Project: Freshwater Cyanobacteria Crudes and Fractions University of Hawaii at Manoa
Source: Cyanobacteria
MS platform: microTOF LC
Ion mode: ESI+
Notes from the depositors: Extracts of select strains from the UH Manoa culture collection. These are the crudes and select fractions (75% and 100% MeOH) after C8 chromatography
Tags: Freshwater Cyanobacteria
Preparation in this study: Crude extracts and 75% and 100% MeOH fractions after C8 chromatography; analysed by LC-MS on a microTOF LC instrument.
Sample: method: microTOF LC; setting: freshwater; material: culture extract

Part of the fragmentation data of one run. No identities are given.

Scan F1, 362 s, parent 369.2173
212.910 13
225.030 19
229.933 13
246.980 12
252.987 12
273.060 15
283.030 14
286.990 17
307.026 15
307.160 14
316.934 16
318.877 15
321.208 15
343.178 26
345.193 13
357.235 16
367.176 15
369.219 100

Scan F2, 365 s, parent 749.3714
213.028 12
285.127 8
313.269 31
341.084 8
373.303 9
511.151 10
519.635 8
523.356 100
524.354 47
525.362 20
535.698 8
575.493 17
577.227 8
625.278 9
675.535 12
675.966 9
691.852 8
747.328 11

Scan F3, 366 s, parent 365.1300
86.030 100
155.102 47
220.918 53
242.086 49
243.974 78
248.907 57
273.050 61
277.205 69
283.921 53
288.916 67
293.845 92
298.155 47
308.121 49
310.083 47
314.103 65
339.191 51
357.191 63
362.908 84

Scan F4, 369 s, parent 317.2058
185.052 11
195.862 20
232.842 10
234.880 9
235.868 11
250.923 15
252.956 11
255.122 12
271.178 9
272.239 11
273.102 9
278.225 10
280.196 13
292.077 15
296.232 12
300.858 12
315.155 12
317.210 100

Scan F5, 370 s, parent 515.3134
232.930 7
255.987 7
261.988 10
282.027 8
309.051 7
338.886 7
358.851 8
360.017 8
367.183 13
370.795 7
384.883 7
395.206 7
398.787 7
401.248 7
426.205 9
432.479 7
506.049 8
515.315 100

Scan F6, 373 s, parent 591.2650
159.001 8
315.115 6
318.195 6
331.203 6
337.202 17
338.956 6
341.112 8
355.224 6
392.183 6
393.712 6
404.216 6
483.367 6
531.281 10
535.255 7
588.256 18
588.762 20
589.274 7
591.266 100

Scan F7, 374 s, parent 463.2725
245.969 5
251.084 5
255.073 5
266.152 6
319.191 4
320.690 4
329.910 4
337.192 7
361.282 4
378.134 5
397.180 5
415.180 4
433.189 5
438.652 4
460.256 10
460.506 4
460.769 9
463.272 100

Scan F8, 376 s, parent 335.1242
160.984 3
163.021 3
169.017 3
213.049 4
235.134 3
238.083 4
253.072 4
255.059 3
258.912 3
264.180 4
268.852 5
283.030 4
287.963 4
297.061 3
319.190 5
320.178 3
333.167 6
335.123 100

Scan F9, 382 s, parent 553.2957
334.115 2
551.351 100
553.302 17

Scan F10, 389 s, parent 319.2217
193.018 5
194.945 6
223.941 6
230.127 6
233.222 5
251.246 6
252.916 4
257.059 7
271.083 4
273.134 7
275.118 4
276.918 6
287.120 4
294.162 5
306.189 6
309.197 4
314.917 7
319.221 100

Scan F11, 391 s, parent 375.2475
210.989 4
228.139 5
229.148 4
243.088 4
246.930 4
273.092 6
295.914 4
298.904 4
303.155 15
307.987 5
320.039 4
329.922 4
352.192 4
356.257 14
357.247 4
358.887 4
371.200 10
375.247 100

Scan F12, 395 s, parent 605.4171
159.073 1
291.109 1
293.179 1
331.197 1
335.126 1
339.731 1
374.857 1
433.023 1
461.176 1
467.743 1
477.792 1
490.372 1
507.673 1
525.975 1
568.739 1
572.119 1
597.382 1
605.418 100

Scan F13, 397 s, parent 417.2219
184.090 100
201.089 87
203.092 74
228.971 74
238.863 79
246.990 87
251.094 64
287.682 85
291.098 67
300.239 77
304.874 92
310.880 67
334.884 72
349.148 77
352.901 69
358.223 77
371.188 74
391.073 90

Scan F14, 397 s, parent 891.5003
313.272 39
335.221 37
507.361 47
508.376 53
547.396 96
548.392 36
617.254 38
629.469 100
630.477 36
647.491 57
648.480 75
666.521 36
733.377 73
734.377 36
773.407 53
855.483 42
871.441 32
873.477 32

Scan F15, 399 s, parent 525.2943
246.950 7
295.158 9
310.161 9
326.093 10
331.208 10
344.164 7
349.148 9
366.279 9
371.163 7
390.191 7
396.449 11
406.192 7
414.300 9
417.212 8
468.281 9
489.314 7
522.344 13
525.297 100

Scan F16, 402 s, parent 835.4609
313.274 26
347.062 15
351.241 21
367.173 22
369.189 100
370.200 15
385.185 27
387.199 46
388.199 17
505.187 26
519.189 18
523.196 15
577.210 23
579.213 22
831.478 14
832.463 26
833.451 21
835.457 77

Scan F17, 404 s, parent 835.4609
210.968 14
287.110 20
313.267 18
351.196 11
367.176 20
369.190 62
383.069 12
383.171 13
387.204 61
487.163 11
505.182 38
523.196 15
524.194 13
538.164 18
579.214 28
831.462 12
833.444 23
835.458 100

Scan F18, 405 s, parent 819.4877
195.003 9
313.275 8
506.378 7
507.221 9
551.481 7
577.219 9
629.464 7
645.466 40
646.477 8
647.475 100
648.483 22
649.503 9
650.342 7
777.369 15
778.379 10
816.489 10
817.483 25
819.489 50

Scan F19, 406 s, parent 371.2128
245.929 21
247.943 19
248.867 21
280.163 21
287.941 20
289.979 20
290.996 27
297.979 23
299.905 19
307.350 26
309.197 22
311.184 21
315.160 100
316.156 19
324.319 23
326.188 20
369.231 27
371.214 58

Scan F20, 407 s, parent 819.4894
313.263 14
335.206 11
339.285 14
487.088 13
507.213 13
577.261 13
582.950 12
629.470 16
644.448 14
645.472 51
646.469 26
647.479 90
648.475 73
649.487 15
777.368 26
816.929 22
817.478 30
819.485 100

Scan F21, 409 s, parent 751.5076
198.970 15
209.086 14
257.243 19
258.000 17
261.122 21
269.114 17
301.101 16
377.069 20
400.100 16
514.084 15
533.104 15
553.354 15
577.510 16
587.422 18
638.401 16
749.383 21
749.851 16
751.516 100

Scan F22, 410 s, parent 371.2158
168.032 24
194.900 21
221.914 30
251.893 27
253.108 20
269.920 23
271.083 20
277.205 23
291.990 19
296.298 19
310.903 19
311.949 20
315.155 25
324.330 23
328.176 26
365.194 21
369.378 34
371.217 100

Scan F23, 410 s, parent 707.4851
192.010 8
256.109 8
271.083 9
313.261 9
329.151 9
360.147 8
418.124 8
444.183 8
478.238 10
482.997 8
491.248 7
530.444 8
533.502 9
609.332 8
623.844 8
704.468 8
705.383 9
707.487 100

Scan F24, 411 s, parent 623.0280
245.936 17
274.932 13
309.946 12
313.275 14
331.956 18
351.950 15
393.967 21
413.967 18
415.968 20
455.984 23
475.989 18
477.994 22
540.000 95
541.005 16
558.019 17
619.442 15
620.441 16
623.029 100

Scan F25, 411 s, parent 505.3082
247.090 13
273.123 6
303.153 42
304.160 25
304.740 6
313.270 8
320.151 8
322.874 7
335.106 6
343.183 45
404.114 8
412.240 7
421.742 6
437.202 6
464.271 13
502.758 6
503.318 7
505.309 100

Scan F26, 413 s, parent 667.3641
291.087 7
313.264 13
335.095 8
342.687 8
363.126 7
438.265 10
477.391 46
478.712 7
479.395 12
495.392 10
497.397 8
563.308 10
610.762 8
616.431 8
622.012 8
663.467 14
664.466 18
667.365 100

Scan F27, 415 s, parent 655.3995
237.089 19
242.066 18
277.046 29
293.113 21
303.151 19
344.069 17
389.838 17
399.170 24
417.173 20
482.380 16
483.363 25
497.298 33
533.251 18
586.233 20
588.713 18
609.959 25
653.350 18
655.394 100

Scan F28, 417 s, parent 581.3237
233.163 8
291.109 11
322.141 8
335.176 8
343.242 7
346.165 9
350.162 9
360.386 7
375.178 8
380.245 7
383.104 8
393.813 8
415.716 12
502.101 7
539.289 7
555.365 7
579.375 8
581.326 100

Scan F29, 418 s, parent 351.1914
207.044 20
209.058 15
210.059 15
213.925 21
227.056 77
228.052 17
244.093 20
245.062 100
252.906 25
263.072 18
266.152 22
298.684 14
300.118 14
300.692 22
305.865 15
309.208 30
313.279 14
333.160 19

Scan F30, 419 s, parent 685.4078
221.108 9
259.076 10
273.197 10
290.120 9
300.692 10
313.269 29
429.168 11
450.966 10
456.820 10
467.357 13
470.366 9
497.301 26
498.318 10
515.362 11
522.341 12
655.098 10
682.409 11
685.413 100

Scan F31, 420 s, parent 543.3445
216.047 2
249.108 3
295.191 2
298.111 3
311.139 3
313.911 2
314.273 2
335.351 3
341.296 3
353.821 3
356.416 3
391.338 3
455.077 3
456.180 3
466.173 3
481.184 3
541.250 3
543.343 100

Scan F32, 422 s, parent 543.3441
228.014 7
257.018 10
259.025 9
281.156 8
307.171 8
313.276 7
331.394 9
331.893 7
335.141 8
387.099 8
395.193 8
447.818 9
451.156 7
452.972 7
507.237 7
524.003 9
536.303 7
543.338 100

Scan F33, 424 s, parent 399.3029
146.964 14
256.089 7
261.129 7
266.943 8
282.923 9
291.228 7
295.180 9
296.221 8
304.173 9
312.185 11
319.198 9
329.190 9
330.203 13
347.200 10
348.220 7
378.134 8
397.254 36
399.305 100

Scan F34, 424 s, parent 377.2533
174.076 13
214.121 9
230.142 10
231.153 13
238.066 11
256.160 13
284.164 10
285.160 19
301.197 14
326.334 11
328.251 19
328.939 11
338.194 11
356.255 100
357.258 27
374.264 32
374.356 11
375.266 32

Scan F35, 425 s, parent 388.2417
148.109 9
270.936 12
273.113 11
276.115 22
277.120 9
280.163 17
281.905 9
283.148 10
286.170 9
289.892 13
290.218 12
317.206 9
323.103 10
327.114 12
327.991 11
348.101 12
383.196 12
388.243 100

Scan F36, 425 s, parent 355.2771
224.056 15
228.977 15
229.074 14
232.055 17
251.044 13
253.920 15
261.081 18
270.915 13
283.191 24
290.897 18
291.054 16
301.090 18
311.209 15
320.850 13
329.193 25
347.150 16
353.114 14
355.278 100

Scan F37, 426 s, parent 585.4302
220.170 9
228.091 8
255.171 8
302.197 10
302.896 8
331.394 9
333.207 9
339.144 8
424.010 9
437.238 11
443.538 8
446.726 9
465.815 8
496.233 8
560.273 9
580.229 8
583.033 8
585.428 100

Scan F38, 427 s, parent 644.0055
213.038 22
257.018 17
313.248 20
351.176 23
385.158 19
397.223 19
418.658 20
423.800 19
436.172 19
492.138 22
502.287 17
506.166 20
511.933 22
554.764 19
565.188 17
641.386 22
642.384 44
643.997 100

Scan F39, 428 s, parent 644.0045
349.172 36
366.987 23
369.189 27
394.750 25
395.320 30
420.853 26
437.105 26
453.909 22
465.210 27
492.860 24
524.485 23
546.507 28
582.242 24
600.237 24
614.138 27
641.106 24
641.384 46
643.998 100

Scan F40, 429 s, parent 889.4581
264.963 21
282.972 32
351.203 25
352.189 24
353.102 20
577.236 77
595.246 33
614.428 34
629.459 42
649.579 21
677.558 20
717.518 22
871.456 28
872.450 30
873.469 20
885.427 21
887.442 63
889.452 100

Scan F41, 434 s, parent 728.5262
244.227 17
245.227 5
273.256 5
290.280 15
291.277 5
308.291 27
309.297 5
471.334 6
516.462 10
534.484 100
535.484 19
536.487 10
552.493 39
553.496 9
554.495 6
710.510 7
711.521 10
725.470 5

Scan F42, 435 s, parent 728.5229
244.220 8
290.281 20
291.286 5
308.297 12
309.296 4
369.372 4
395.814 3
516.476 8
517.468 5
518.491 3
534.481 100
535.484 40
536.493 7
552.495 48
553.490 18
554.489 3
710.505 6
711.508 6

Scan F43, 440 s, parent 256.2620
186.050 25
194.100 34
201.913 43
216.928 27
234.937 23
237.987 39
239.978 43
248.726 12
252.946 100

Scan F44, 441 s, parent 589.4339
269.079 7
277.208 10
283.159 7
293.081 8
301.013 7
303.140 7
311.060 6
313.271 8
343.868 6
359.129 8
396.144 7
433.739 7
434.337 7
455.140 6
482.569 10
550.823 6
576.305 11
589.427 100

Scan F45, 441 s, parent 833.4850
193.133 16
275.203 27
277.207 23
307.015 18
313.271 100
314.256 15
316.004 15
345.122 16
349.911 19
351.240 50
387.197 21
573.218 16
576.215 15
659.469 15
661.132 16
830.358 18
831.421 22
831.530 24

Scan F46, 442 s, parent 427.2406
214.914 5
224.906 4
232.920 4
245.037 4
255.049 5
290.902 6
299.897 7
301.135 10
308.166 4
315.117 29
316.118 6
329.204 4
351.869 5
386.761 5
389.071 5
424.378 5
425.153 5
427.241 100

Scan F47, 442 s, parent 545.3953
187.942 5
222.903 5
228.939 5
239.100 5
293.177 30
311.185 100
312.188 16
329.198 40
330.193 6
337.198 5
344.175 5
399.845 5
411.192 5
418.228 5
419.833 5
470.339 5
476.163 5
545.396 78

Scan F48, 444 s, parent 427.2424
228.977 4
265.124 5
278.927 5
279.097 6
287.714 6
301.133 14
303.118 5
306.189 4
315.117 10
321.661 7
325.192 8
329.702 4
352.214 10
355.189 6
356.211 6
395.193 5
397.246 5
427.245 100

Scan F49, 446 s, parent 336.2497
141.066 4
150.091 4
194.091 3
195.082 4
209.104 3
214.046 3
224.037 3
224.127 50
225.127 13
235.907 4
258.861 3
277.895 3
287.116 3
291.120 3
293.179 3
310.903 3
330.918 3
336.251 100

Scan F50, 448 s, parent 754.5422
272.976 8
308.290 12
309.303 8
313.271 11
315.064 8
349.160 8
429.257 8
523.468 10
542.486 8
560.496 100
561.503 25
562.505 10
564.809 8
578.503 35
579.512 19
585.453 9
589.463 9
736.539 8

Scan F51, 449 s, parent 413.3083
192.956 64
197.087 59
235.114 69
279.236 69
303.729 74
312.726 85
313.821 69
327.082 90
352.180 85
358.899 77
365.852 67
371.225 69
391.741 100
392.233 62
392.739 64
398.177 80
401.312 64
411.166 72

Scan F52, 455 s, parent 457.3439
210.092 3
221.051 3
301.146 3
302.098 3
305.832 4
306.204 3
317.161 3
319.196 10
321.707 5
323.172 3
337.205 9
366.279 3
369.192 3
379.077 3
392.196 3
434.164 4
446.187 3
457.343 100

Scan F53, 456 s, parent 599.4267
319.191 37
320.194 6
337.201 100
338.203 12
339.203 2
341.367 3
351.202 3
355.211 16
501.187 2
549.372 2
570.185 2

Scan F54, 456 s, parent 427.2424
240.106 18
242.195 11
255.121 11
287.088 13
292.721 14
299.191 11
301.140 78
302.148 18
311.296 11
316.730 19
319.151 11
326.239 13
338.229 15
350.197 13
365.743 11
405.251 12
425.282 55
427.242 100

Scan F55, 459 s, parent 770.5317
184.064 8
195.001 29
239.202 16
292.298 13
310.307 14
313.279 8
540.467 10
541.469 8
546.467 8
558.471 9
575.500 17
576.492 100
577.499 49
578.504 9
594.500 45
595.508 26
767.495 14
768.468 9

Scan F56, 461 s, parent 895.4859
288.992 4
313.266 8
411.218 4
431.101 3
579.216 4
583.242 23
584.263 4
637.227 4
638.240 3
643.998 4
645.426 4
792.752 4
797.353 3
877.457 4
891.467 11
892.467 6
893.470 19
895.487 100

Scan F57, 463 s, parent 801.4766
195.000 32
204.111 16
301.234 13
313.272 17
334.208 20
559.427 16
611.466 34
625.423 24
627.454 100
628.448 24
629.467 59
630.487 17
763.452 23
766.458 16
797.521 14
798.441 14
799.466 38
801.487 35

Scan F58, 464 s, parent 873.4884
313.281 26
353.266 24
577.218 26
611.459 44
612.463 45
629.472 95
630.478 44
645.464 100
646.478 35
647.475 31
648.474 24
837.466 32
853.465 27
855.475 29
857.494 26
870.471 27
871.460 54
873.501 29

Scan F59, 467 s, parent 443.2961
222.922 15
228.939 17
233.144 22
300.869 14
302.197 14
309.152 14
310.139 26
313.166 26
314.148 17
315.166 22
353.234 14
357.211 14
399.291 14
407.234 22
426.192 16
440.202 18
440.403 18
441.286 100

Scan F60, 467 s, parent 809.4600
176.998 9
217.032 8
237.005 19
255.080 9
263.083 10
300.984 8
313.268 10
460.437 8
464.317 8
467.385 12
491.177 9
580.137 9
639.126 9
677.359 11
805.498 13
806.512 18
807.512 43
809.458 100

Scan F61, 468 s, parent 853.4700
229.141 15
270.979 18
293.207 22
313.272 56
329.024 16
353.273 19
495.169 17
583.247 44
598.235 20
609.438 17
611.451 69
612.466 23
627.460 23
628.455 17
672.259 17
837.469 29
851.479 43
853.468 100

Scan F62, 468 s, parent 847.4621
241.194 32
292.223 52
300.991 39
313.271 100
341.013 31
427.469 34
528.214 32
577.232 73
579.248 31
583.258 34
587.472 60
605.481 35
617.482 39
634.349 31
829.441 94
830.436 34
844.439 34
844.581 48

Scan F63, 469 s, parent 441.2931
213.264 17
268.978 14
270.140 17
279.204 16
286.138 13
316.163 20
321.032 15
322.176 17
323.080 13
329.170 20
354.265 16
373.254 21
399.208 16
410.185 16
422.371 14
436.305 15
438.145 14
441.297 100

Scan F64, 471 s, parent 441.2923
185.069 18
263.269 19
300.051 12
301.090 15
302.874 17
312.140 14
313.243 16
315.155 17
321.204 13
343.242 14
352.851 25
365.121 11
374.992 14
393.232 16
403.268 19
411.272 13
439.387 15
441.294 100

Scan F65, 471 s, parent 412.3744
136.925 63
179.065 74
210.970 76
219.084 100
225.072 89
236.103 63
239.070 50
242.105 58
267.256 74
285.158 71
304.140 68
313.171 55
314.216 55
320.895 87
329.135 68
343.218 92
351.857 55
375.734 76

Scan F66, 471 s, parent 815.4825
184.070 46
239.240 17
241.191 21
259.200 34
260.206 14
261.214 15
313.271 100
335.250 40
369.191 24
413.237 14
570.306 14
587.452 18
589.461 15
591.493 23
644.458 25
645.471 17
725.776 16
795.533 22

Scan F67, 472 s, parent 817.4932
217.201 23
261.220 39
313.274 100
314.278 41
333.239 22
335.253 35
351.187 24
369.192 30
539.287 32
571.472 22
573.479 19
589.485 24
591.486 30
643.449 18
645.455 23
798.455 22
813.483 20
815.445 44

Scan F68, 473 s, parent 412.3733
194.945 18
248.164 14
255.090 16
274.041 17
297.143 16
308.144 24
313.284 18
317.252 14
323.734 11
331.162 11
334.920 12
345.229 14
361.125 14
365.182 11
368.883 18
371.243 21
410.194 12
412.369 100

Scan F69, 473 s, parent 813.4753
223.198 22
259.200 59
313.268 100
333.225 29
335.255 23
351.179 37
394.303 38
441.295 37
467.357 22
561.263 22
563.235 22
587.460 24
590.485 56
591.498 38
633.498 24
654.348 24
789.865 23
811.500 36

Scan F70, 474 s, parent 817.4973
239.234 11
261.220 31
262.223 12
313.269 100
335.250 28
336.263 11
341.249 11
351.175 11
353.265 9
539.288 9
561.270 10
573.489 20
574.491 9
589.477 22
591.493 13
592.500 10
645.476 9
815.462 13

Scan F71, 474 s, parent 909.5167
217.013 7
313.273 7
332.091 8
355.165 7
376.005 6
429.052 7
484.335 7
486.709 7
537.233 6
587.471 12
613.680 7
653.363 8
681.254 7
701.527 7
723.631 8
841.480 7
905.465 7
909.506 100

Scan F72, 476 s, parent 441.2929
208.920 13
215.092 12
281.210 15
283.889 11
303.040 16
312.287 13
313.200 18
315.143 13
327.172 12
333.323 13
350.018 14
360.858 12
373.279 11
384.995 14
401.121 12
421.258 23
439.285 21
441.287 100

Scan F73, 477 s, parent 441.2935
189.071 8
247.170 6
257.233 7
272.892 8
280.249 7
299.081 7
314.216 9
321.170 15
326.193 8
329.135 8
340.307 10
382.323 8
395.345 9
397.745 7
407.041 10
438.282 8
439.360 7
441.292 100

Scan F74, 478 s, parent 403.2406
215.036 11
217.022 10
239.084 60
240.086 9
241.085 8
295.191 8
297.220 13
300.880 10
313.189 10
314.227 8
316.979 8
321.162 100
322.168 24
333.248 19
351.224 8
362.325 7
401.287 10
403.240 72
